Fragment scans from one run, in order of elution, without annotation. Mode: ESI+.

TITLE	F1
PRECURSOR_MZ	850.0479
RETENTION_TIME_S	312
Product m/z  norm. int.
268.262  0.058
415.215  0.124
416.221  0.049
435.289  0.067
437.194  1.000
438.199  0.128
808.005  0.121

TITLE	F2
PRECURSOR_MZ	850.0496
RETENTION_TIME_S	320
Product m/z  norm. int.
319.937  0.063
431.952  0.049
451.958  0.053
543.970  0.097
563.967  0.076
583.972  0.065
675.979  0.057
676.009  0.052
807.999  1.000
809.010  0.298
850.046  0.270

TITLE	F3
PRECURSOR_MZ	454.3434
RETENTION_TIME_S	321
Product m/z  norm. int.
124.090  0.042
147.115  0.130
166.064  0.198
168.079  0.052
173.091  0.065
176.117  0.042
177.126  0.052
179.137  0.040
189.048  0.044
191.185  0.039
200.128  0.057
204.151  0.071
205.160  0.042
213.160  0.050
221.136  0.047
241.070  0.048
243.190  0.064
259.122  0.059
272.210  0.056
287.230  0.044
397.234  0.039
408.332  0.123
409.343  0.071
411.233  0.041
413.274  0.066
421.282  0.042
433.255  0.048
454.342  1.000

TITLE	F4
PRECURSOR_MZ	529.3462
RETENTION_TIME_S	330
Product m/z  norm. int.
99.042  0.122
174.077  0.096
180.145  0.104
183.124  0.093
191.107  0.093
191.141  0.086
192.111  0.089
200.120  0.086
254.143  0.083
277.145  0.074
284.249  0.081
289.175  0.147
309.213  0.107
312.088  0.083
336.287  0.078
351.239  0.084
355.220  0.105
365.215  0.102
398.203  0.119
408.247  0.074
413.273  0.216
415.264  0.098
470.284  0.087
474.371  0.077
512.321  0.096
525.275  0.098
527.324  0.368
529.349  1.000

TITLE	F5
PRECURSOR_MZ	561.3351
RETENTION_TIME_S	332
Product m/z  norm. int.
135.117  0.130
149.092  0.121
167.104  0.182
183.065  0.106
187.157  0.113
191.072  0.140
201.163  0.157
229.131  0.109
243.124  0.136
245.163  0.108
259.165  0.148
263.160  0.163
293.207  0.125
306.216  0.106
309.704  0.150
317.209  0.115
345.203  0.579
346.201  0.163
387.215  0.348
403.253  0.160
443.256  0.172
459.278  0.108
463.267  0.136
474.297  0.108
485.287  0.136
497.336  0.108
559.324  0.151
561.338  1.000

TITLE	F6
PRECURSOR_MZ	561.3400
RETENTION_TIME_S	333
Product m/z  norm. int.
109.102  0.140
175.103  0.153
223.131  0.130
231.131  0.140
247.166  0.136
294.142  0.123
300.290  0.147
303.162  0.213
319.187  0.181
320.196  0.160
323.273  0.143
336.166  0.115
339.236  0.123
343.184  0.155
345.208  0.321
357.156  0.113
358.154  0.134
359.226  0.206
376.215  0.119
388.228  0.164
389.250  0.113
445.263  0.149
447.266  0.172
463.282  0.115
479.261  0.113
545.346  0.153
559.328  0.192
561.339  1.000

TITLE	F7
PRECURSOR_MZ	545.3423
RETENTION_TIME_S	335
Product m/z  norm. int.
85.102  0.240
160.080  0.273
176.114  0.251
184.132  0.240
227.136  0.229
244.111  0.172
248.158  0.210
249.134  0.176
275.159  0.198
282.267  0.259
345.197  0.183
355.191  0.198
413.257  0.221
429.259  0.206
463.285  0.187
468.287  0.270
471.291  0.255
472.346  0.198
487.157  0.180
490.326  0.247
500.336  0.180
501.394  0.180
507.344  0.217
508.376  0.240
517.335  0.206
529.300  0.183
541.304  0.210
545.338  1.000

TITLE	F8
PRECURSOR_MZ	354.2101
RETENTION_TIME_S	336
Product m/z  norm. int.
179.059  0.062
183.138  0.059
187.145  0.049
191.140  0.054
194.196  0.065
202.169  0.129
211.208  0.059
219.168  0.057
228.198  0.071
238.152  0.076
240.165  0.061
249.182  0.054
259.207  0.043
279.228  0.052
293.220  0.127
297.226  0.069
307.234  0.077
313.180  0.687
313.278  0.070
314.185  0.176
315.186  0.092
319.112  0.059
331.190  1.000
331.302  0.119
332.200  0.381
333.193  0.114
336.222  0.094
352.258  0.044

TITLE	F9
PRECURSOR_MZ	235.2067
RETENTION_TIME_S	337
Product m/z  norm. int.
91.052  0.160
93.067  0.101
119.082  0.055
147.114  0.115
148.126  0.172
177.163  0.081
191.184  0.097
205.162  0.121
217.195  0.292
218.215  0.164
235.208  1.000

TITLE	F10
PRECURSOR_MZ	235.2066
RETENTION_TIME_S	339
Product m/z  norm. int.
95.085  0.154
133.102  0.159
137.097  0.127
147.118  0.147
153.088  0.140
217.193  0.105
235.209  1.000

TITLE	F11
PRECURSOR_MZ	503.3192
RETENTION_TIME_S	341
Product m/z  norm. int.
96.091  0.130
161.132  0.109
166.087  0.126
171.117  0.101
173.073  0.058
186.151  0.088
187.148  0.097
191.065  0.070
200.171  0.086
201.166  0.080
209.148  0.068
249.162  0.068
288.210  0.080
303.194  0.069
315.216  0.086
329.219  0.097
331.152  0.095
341.283  0.064
355.149  0.065
361.258  0.070
363.285  0.072
375.218  0.093
430.277  0.070
453.332  0.062
467.308  0.070
483.266  0.077
501.277  0.113
503.317  1.000

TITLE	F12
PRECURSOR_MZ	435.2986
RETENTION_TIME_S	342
Product m/z  norm. int.
95.086  0.058
105.066  0.086
124.085  0.061
141.088  0.081
154.063  0.054
155.079  0.062
156.080  0.090
158.094  0.071
170.095  0.115
172.074  0.049
187.150  0.056
205.094  0.093
209.090  0.103
215.099  0.063
224.144  0.078
228.099  0.055
243.112  0.059
262.123  0.058
289.182  0.056
309.184  0.073
351.130  0.126
358.244  0.052
367.243  0.086
392.306  0.117
417.277  0.055
418.266  0.306
419.276  0.150
435.301  1.000

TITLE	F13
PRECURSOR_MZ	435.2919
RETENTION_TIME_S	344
Product m/z  norm. int.
95.083  0.963
110.106  0.676
137.122  0.574
157.084  0.519
158.102  0.889
161.129  0.611
165.085  0.796
172.121  0.519
210.052  0.472
214.090  0.593
215.100  0.546
227.166  0.472
242.151  0.528
274.221  0.602
289.198  0.500
290.187  0.519
332.233  0.528
378.264  0.528
390.349  0.778
406.157  0.519
413.192  0.648
417.276  0.833
418.274  1.000
419.277  0.713
419.349  0.472
420.283  0.509
423.166  0.472
433.292  0.629

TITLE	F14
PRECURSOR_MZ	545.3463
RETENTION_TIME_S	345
Product m/z  norm. int.
90.055  0.130
183.176  0.045
272.222  1.000
273.225  0.246
545.350  0.107

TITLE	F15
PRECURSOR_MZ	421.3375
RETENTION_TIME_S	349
Product m/z  norm. int.
95.057  0.076
105.068  0.057
110.071  0.168
126.059  0.070
127.074  0.050
133.083  0.041
139.076  0.072
156.080  0.203
183.100  0.082
234.038  0.086
253.182  0.021
254.189  0.065
273.161  0.047
287.199  0.035
296.303  0.044
297.290  0.078
318.273  0.137
359.258  0.059
363.325  0.064
375.312  0.072
378.199  0.077
387.321  0.084
402.303  0.051
403.347  0.061
419.185  0.066
419.237  0.143
419.284  0.097
421.335  1.000

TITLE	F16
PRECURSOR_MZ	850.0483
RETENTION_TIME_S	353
Product m/z  norm. int.
339.940  0.045
359.939  0.042
543.957  0.050
563.972  0.050
655.971  0.052
675.976  0.202
695.985  0.042
767.498  0.046
768.511  0.058
808.001  1.000
809.004  0.219
850.048  0.369

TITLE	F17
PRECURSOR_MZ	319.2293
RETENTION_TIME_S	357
Product m/z  norm. int.
106.083  0.081
107.083  0.088
123.116  0.094
127.077  0.095
129.069  0.130
133.087  0.158
147.111  0.043
151.095  0.137
161.128  0.079
165.131  0.077
192.142  0.086
194.127  0.166
212.198  0.076
243.215  0.067
252.187  0.063
257.243  0.104
258.965  0.025
259.215  0.094
263.234  0.131
273.190  0.498
274.199  0.097
275.198  0.058
287.208  0.176
288.203  0.162
300.314  0.067
317.321  0.115
319.229  1.000

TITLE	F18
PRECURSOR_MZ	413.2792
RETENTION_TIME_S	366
Product m/z  norm. int.
93.070  0.058
115.096  0.058
126.094  0.076
130.049  0.054
137.130  0.040
145.105  0.059
151.054  0.038
157.096  0.060
175.149  0.053
189.123  0.062
211.142  0.040
237.165  0.048
255.228  0.051
301.179  0.049
310.260  0.047
310.318  0.059
311.319  0.044
312.285  0.183
338.303  0.040
355.251  0.049
357.199  0.042
359.753  0.043
369.258  0.042
371.151  0.044
379.303  0.047
392.169  0.040
397.305  0.046
413.280  1.000

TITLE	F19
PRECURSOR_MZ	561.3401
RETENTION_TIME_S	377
Product m/z  norm. int.
89.036  0.261
109.096  0.279
133.088  0.310
177.111  0.332
183.103  0.389
201.163  0.279
217.163  0.288
223.138  0.265
243.139  0.279
243.172  0.270
259.164  0.394
277.144  0.279
287.169  0.301
291.182  0.296
293.208  1.000
308.241  0.283
317.178  0.336
321.178  0.372
327.126  0.349
329.223  0.438
335.290  0.292
344.290  0.301
345.207  0.633
362.241  0.283
413.243  0.265
445.254  0.442
546.387  0.354
558.400  0.380

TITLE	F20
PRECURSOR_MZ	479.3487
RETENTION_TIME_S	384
Product m/z  norm. int.
120.080  0.043
127.082  0.057
135.120  0.094
161.144  0.050
170.132  0.048
201.126  0.059
217.040  0.042
227.163  0.052
259.237  0.053
279.165  0.062
283.161  0.047
307.223  0.064
316.195  0.080
325.201  0.065
327.204  0.045
371.253  0.045
399.308  1.000
400.313  0.230
417.309  0.047
427.295  0.054
435.300  0.046
450.179  0.055
451.186  0.052
461.337  0.312
462.331  0.063
477.279  0.059
477.315  0.061
479.347  0.899

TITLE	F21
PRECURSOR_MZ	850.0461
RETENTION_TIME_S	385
Product m/z  norm. int.
186.125  0.046
319.927  0.041
451.965  0.046
486.286  0.040
564.982  0.041
583.970  0.079
675.979  0.050
715.458  0.041
808.000  1.000
809.011  0.174
850.053  0.306

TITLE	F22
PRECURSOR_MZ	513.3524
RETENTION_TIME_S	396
Product m/z  norm. int.
99.043  0.012
135.117  0.011
209.190  0.016
213.140  0.011
236.156  0.016
249.142  0.010
252.236  0.010
254.148  0.011
254.212  0.010
276.128  0.010
279.165  0.011
287.212  0.013
299.249  0.012
319.189  0.012
362.253  0.013
371.238  0.016
397.272  0.056
398.279  0.013
399.271  0.010
439.283  0.020
451.289  0.012
453.348  0.012
455.311  0.020
456.303  0.012
495.361  0.013
495.407  0.012
511.334  0.087
513.353  1.000

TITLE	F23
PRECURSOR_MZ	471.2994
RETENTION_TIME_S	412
Product m/z  norm. int.
133.086  0.077
143.109  0.046
177.114  0.051
195.123  0.161
391.343  1.000
392.346  0.292

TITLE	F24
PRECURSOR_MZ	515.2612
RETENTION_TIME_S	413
Product m/z  norm. int.
223.205  0.020
397.272  0.056
435.371  0.020
513.355  0.436
515.264  1.000

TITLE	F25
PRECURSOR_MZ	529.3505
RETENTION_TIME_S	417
Product m/z  norm. int.
131.084  0.033
217.119  0.035
241.216  0.031
287.197  0.037
297.183  0.217
301.172  0.028
311.196  0.048
313.212  0.074
319.134  0.055
320.137  0.034
325.207  0.037
327.227  0.038
329.212  0.103
339.195  0.048
355.223  0.162
356.230  0.040
387.251  0.103
388.256  0.034
391.340  0.041
411.240  0.050
413.262  0.133
427.273  0.039
435.364  0.045
452.393  0.084
453.298  0.039
526.426  0.064
527.386  0.183
529.344  1.000

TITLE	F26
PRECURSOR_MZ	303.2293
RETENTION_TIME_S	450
Product m/z  norm. int.
181.127  0.108
193.194  0.121
213.114  0.070
240.243  0.067
274.911  0.052
286.986  0.102
301.073  0.040
301.122  0.090
303.228  1.000

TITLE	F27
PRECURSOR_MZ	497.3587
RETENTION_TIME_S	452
Product m/z  norm. int.
95.028  0.016
110.107  0.015
128.106  0.018
133.090  0.017
139.072  0.016
139.114  0.016
163.138  0.015
177.092  0.016
197.074  0.015
207.098  0.048
217.122  0.053
247.163  0.016
281.204  0.016
295.072  0.015
311.236  0.029
313.215  0.015
355.249  0.027
355.279  0.021
381.278  0.220
382.278  0.123
383.325  0.016
395.291  0.033
396.307  0.022
423.286  0.017
439.317  0.044
495.341  0.106
495.382  0.033
497.360  1.000

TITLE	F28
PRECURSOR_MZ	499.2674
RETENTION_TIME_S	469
Product m/z  norm. int.
142.941  0.028
165.090  0.034
233.160  0.024
249.148  0.039
250.228  0.027
287.196  0.029
339.225  0.030
345.247  0.027
355.254  0.051
356.269  0.034
381.272  0.043
399.285  0.030
413.296  0.034
439.320  0.125
440.321  0.035
496.341  0.049
497.362  0.596
499.268  1.000

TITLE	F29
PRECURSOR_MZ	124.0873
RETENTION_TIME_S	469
Product m/z  norm. int.
105.952  0.067
124.086  1.000

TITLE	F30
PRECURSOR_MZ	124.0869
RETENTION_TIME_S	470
Product m/z  norm. int.
105.957  0.068
124.088  1.000

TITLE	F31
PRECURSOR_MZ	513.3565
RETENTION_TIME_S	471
Product m/z  norm. int.
235.099  0.211
245.241  0.214
249.143  0.418
256.267  0.206
257.192  0.598
265.142  0.253
266.258  0.232
267.257  0.204
287.199  0.381
288.204  0.351
311.239  0.608
347.222  0.879
354.253  0.822
361.230  0.235
371.248  0.366
397.276  0.420
398.273  0.248
415.288  0.776
416.286  0.227
428.287  0.276
429.292  0.312
430.315  0.258
436.426  0.224
455.311  0.907
456.314  0.474
511.276  0.196
511.340  1.000
511.442  0.392

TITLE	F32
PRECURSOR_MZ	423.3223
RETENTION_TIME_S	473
Product m/z  norm. int.
98.989  0.209
128.118  0.616
133.105  0.419
159.121  0.198
187.145  0.500
191.174  0.686
200.153  0.512
201.171  0.837
213.043  0.814
215.188  1.000
225.166  0.442
229.088  0.698
255.075  0.570
289.257  0.349
291.158  0.582
351.159  0.861
365.112  0.593
365.158  0.488
365.206  0.558
381.314  0.500
387.324  0.628
405.346  0.174
407.372  0.198
421.244  0.861

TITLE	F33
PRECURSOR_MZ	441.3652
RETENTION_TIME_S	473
Product m/z  norm. int.
115.079  0.208
115.112  0.205
117.095  0.245
125.096  0.278
135.120  0.182
143.104  0.217
159.112  0.137
165.122  0.165
173.132  0.144
173.153  0.226
175.133  0.436
177.108  0.132
187.151  0.151
193.118  0.134
203.183  0.233
218.202  0.167
249.180  0.153
256.215  0.151
258.224  0.276
285.256  0.156
296.212  0.132
297.255  0.174
349.265  0.153
353.276  0.132
383.200  0.146
405.374  0.212
423.363  0.316
439.314  1.000

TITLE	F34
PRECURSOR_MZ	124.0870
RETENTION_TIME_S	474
Product m/z  norm. int.
105.949  0.040
124.087  1.000

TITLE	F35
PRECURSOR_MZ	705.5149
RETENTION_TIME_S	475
Product m/z  norm. int.
121.104  0.031
181.084  0.021
184.077  0.021
189.108  0.018
193.055  0.018
222.117  0.029
240.093  0.019
276.160  0.022
277.067  0.017
279.098  0.023
291.208  0.018
318.176  0.017
343.278  0.018
357.068  0.029
377.309  0.024
379.281  0.021
390.292  0.025
396.245  0.019
427.263  0.017
427.959  0.018
441.250  0.023
461.362  0.022
537.246  0.019
646.446  0.017
702.535  0.035
703.419  0.026
703.497  0.062
705.511  1.000

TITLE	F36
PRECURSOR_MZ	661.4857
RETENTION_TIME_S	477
Product m/z  norm. int.
82.030  0.022
111.077  0.019
117.091  0.079
135.103  0.033
139.051  0.020
161.139  0.027
176.139  0.019
230.138  0.035
233.116  0.033
249.145  0.021
263.177  0.023
269.162  0.023
279.173  0.022
303.211  0.022
321.173  0.023
337.098  0.020
347.209  0.023
349.272  0.031
351.190  0.019
353.246  0.047
391.226  0.020
401.309  0.020
420.311  0.018
487.329  0.018
622.468  0.021
659.425  0.034
659.474  0.171
661.487  1.000

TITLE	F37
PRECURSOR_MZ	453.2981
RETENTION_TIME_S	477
Product m/z  norm. int.
85.102  0.067
99.042  0.073
115.114  0.062
159.118  0.066
169.060  0.048
191.106  0.053
205.078  0.065
209.078  0.043
211.039  0.064
211.151  0.051
233.156  0.057
239.119  0.048
247.198  0.046
253.216  0.041
272.254  0.041
297.223  0.201
325.263  0.042
347.194  0.047
367.258  0.047
379.269  0.045
415.289  0.057
434.388  0.057
437.328  0.050
438.384  0.043
450.328  0.049
451.309  0.102
451.427  0.049
453.297  1.000

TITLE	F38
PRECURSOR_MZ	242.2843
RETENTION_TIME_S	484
Product m/z  norm. int.
215.195  0.047
242.285  1.000

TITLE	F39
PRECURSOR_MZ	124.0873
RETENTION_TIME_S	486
Product m/z  norm. int.
105.956  0.035
124.087  1.000

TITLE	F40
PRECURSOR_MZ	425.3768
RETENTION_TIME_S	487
Product m/z  norm. int.
95.086  0.831
109.102  0.843
111.115  0.434
123.115  0.434
125.093  0.494
133.110  0.452
149.134  0.446
161.135  0.476
164.087  0.554
177.163  1.000
187.150  0.614
190.169  0.422
193.162  0.422
203.190  0.849
215.180  0.741
219.173  0.428
231.209  0.699
237.130  0.428
241.205  0.440
243.217  0.476
255.212  0.795
257.225  0.723
258.238  0.470
343.304  0.904
344.297  0.602
407.378  0.759
408.365  0.482
423.322  0.675

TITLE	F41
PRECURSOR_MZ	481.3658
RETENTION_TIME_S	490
Product m/z  norm. int.
129.055  0.022
137.135  0.026
141.070  0.014
163.115  0.014
166.081  0.015
173.145  0.015
189.144  0.012
197.219  0.022
209.114  0.020
216.186  0.021
239.171  0.014
255.233  0.015
259.173  0.022
269.250  0.013
274.154  0.013
290.137  0.017
319.981  0.016
338.200  0.012
341.229  0.015
389.334  0.014
395.245  0.017
409.032  0.013
418.413  0.015
462.370  0.012
463.298  0.023
479.262  0.015
479.350  0.159
481.367  1.000

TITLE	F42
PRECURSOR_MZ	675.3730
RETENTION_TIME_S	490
Product m/z  norm. int.
115.078  0.025
117.090  0.038
145.048  0.035
175.133  0.031
177.156  0.014
204.156  0.015
233.172  0.029
234.186  0.016
239.241  0.032
255.234  0.038
262.197  0.022
283.175  0.017
377.214  0.020
383.285  0.042
385.364  0.019
401.291  0.065
402.291  0.036
499.357  0.015
513.381  0.017
555.425  0.131
556.433  0.022
595.418  0.019
595.482  0.030
596.474  0.014
672.414  0.017
672.925  0.019
673.493  0.049
675.372  1.000

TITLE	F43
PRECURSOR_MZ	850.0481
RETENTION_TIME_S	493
Product m/z  norm. int.
179.105  0.045
319.929  0.056
423.322  0.040
424.320  0.045
451.955  0.064
465.368  0.072
523.946  0.043
543.959  0.052
563.963  0.071
675.973  0.085
771.600  0.042
807.998  1.000
809.011  0.172
847.547  0.044
847.649  0.050
848.541  0.048
850.043  0.447

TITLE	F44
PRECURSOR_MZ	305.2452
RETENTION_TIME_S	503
Product m/z  norm. int.
149.132  0.096
199.180  0.078
209.043  0.092
219.208  0.118
223.147  0.108
232.881  0.124
255.213  0.100
259.202  0.112
260.114  0.150
290.160  0.046
305.244  1.000

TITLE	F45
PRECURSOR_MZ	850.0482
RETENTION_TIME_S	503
Product m/z  norm. int.
103.076  0.043
145.052  0.066
173.118  0.058
207.018  0.043
229.934  0.048
245.098  0.047
245.938  0.072
246.917  0.041
297.938  0.050
315.946  0.066
413.265  0.049
431.952  0.057
457.288  0.055
463.359  0.058
469.292  0.198
483.371  0.056
523.946  0.055
543.956  0.070
563.966  0.076
675.974  0.147
676.982  0.042
808.000  1.000
808.995  0.179
847.591  0.042
850.043  0.504

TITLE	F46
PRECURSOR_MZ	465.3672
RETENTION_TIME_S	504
Product m/z  norm. int.
105.036  0.081
149.064  0.160
150.061  0.075
173.133  0.051
189.094  0.039
198.127  0.034
211.098  0.073
212.102  0.047
220.216  0.038
221.194  0.043
224.067  0.061
231.103  0.041
251.240  0.046
253.138  0.032
281.247  0.216
281.294  0.032
371.093  0.033
384.999  0.026
405.219  0.037
424.157  0.068
431.324  0.040
443.017  0.060
447.301  0.028
462.311  0.060
463.222  0.043
463.306  0.025
463.364  0.142
465.367  1.000

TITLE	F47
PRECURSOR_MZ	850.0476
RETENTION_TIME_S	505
Product m/z  norm. int.
117.089  0.040
175.135  0.043
195.141  0.073
242.284  0.041
455.330  0.046
457.292  1.000
458.296  0.340
459.299  0.048
463.344  0.046
469.287  0.043
479.999  0.058
543.956  0.063
563.961  0.047
675.980  0.177
807.996  0.979
809.004  0.173
850.047  0.287

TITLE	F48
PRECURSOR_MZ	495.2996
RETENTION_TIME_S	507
Product m/z  norm. int.
95.045  0.012
99.042  0.015
109.066  0.016
109.103  0.014
127.112  0.014
139.117  0.013
166.099  0.013
168.142  0.012
177.125  0.014
183.101  0.019
195.099  0.081
215.181  0.016
249.143  0.016
263.162  0.026
287.248  0.013
298.209  0.013
311.238  0.013
328.122  0.015
339.226  0.029
355.258  0.051
399.291  0.015
439.322  0.014
478.436  0.012
480.378  0.012
492.380  0.027
493.363  0.046
493.408  0.026
495.301  1.000

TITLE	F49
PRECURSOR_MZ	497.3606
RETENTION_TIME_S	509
Product m/z  norm. int.
119.050  0.021
123.040  0.017
135.116  0.025
165.089  0.054
195.100  0.097
196.102  0.016
197.190  0.020
226.225  0.032
249.146  0.064
250.154  0.020
263.208  0.017
295.240  0.031
297.222  0.079
313.254  0.017
325.227  0.020
327.198  0.018
339.232  0.039
355.261  0.153
356.266  0.023
362.263  0.017
373.275  0.028
399.273  0.021
427.325  0.017
439.286  0.018
482.514  0.020
495.300  0.219
495.365  0.025
497.361  1.000

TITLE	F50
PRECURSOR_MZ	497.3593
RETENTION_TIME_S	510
Product m/z  norm. int.
98.086  0.032
123.082  0.046
131.084  0.032
150.135  0.036
163.069  0.036
165.089  0.035
183.094  0.031
195.099  0.072
198.186  0.037
231.124  0.031
236.236  0.045
249.141  0.088
304.288  0.039
331.235  0.086
332.203  0.036
338.254  0.037
339.226  0.083
354.273  0.033
355.261  0.134
373.271  0.086
392.009  0.036
423.299  0.031
439.317  0.066
440.321  0.064
494.583  0.040
495.311  0.082
495.368  0.075
497.361  1.000

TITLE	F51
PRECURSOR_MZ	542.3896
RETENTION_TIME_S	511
Product m/z  norm. int.
81.030  0.136
101.096  0.063
115.112  0.521
116.115  0.088
117.091  0.459
173.154  1.000
174.156  0.184
175.133  0.175
185.131  0.152
214.152  0.104
231.195  0.264
233.174  0.241
234.179  0.081
251.185  0.049
272.196  0.088
272.698  0.060
289.240  0.133
290.238  0.055
291.217  0.051
307.250  0.094
311.227  0.083
347.279  0.092
369.265  0.138
371.242  0.104
387.273  0.105
427.311  0.060
429.281  0.116
487.323  0.092

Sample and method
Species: Homo sapiens
Instrument: maXis
Preparation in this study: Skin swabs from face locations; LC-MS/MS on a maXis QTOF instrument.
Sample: treatment: Colgate facial cleanser; material: facial skin swab; time: day 14, 0 hours after use
Study: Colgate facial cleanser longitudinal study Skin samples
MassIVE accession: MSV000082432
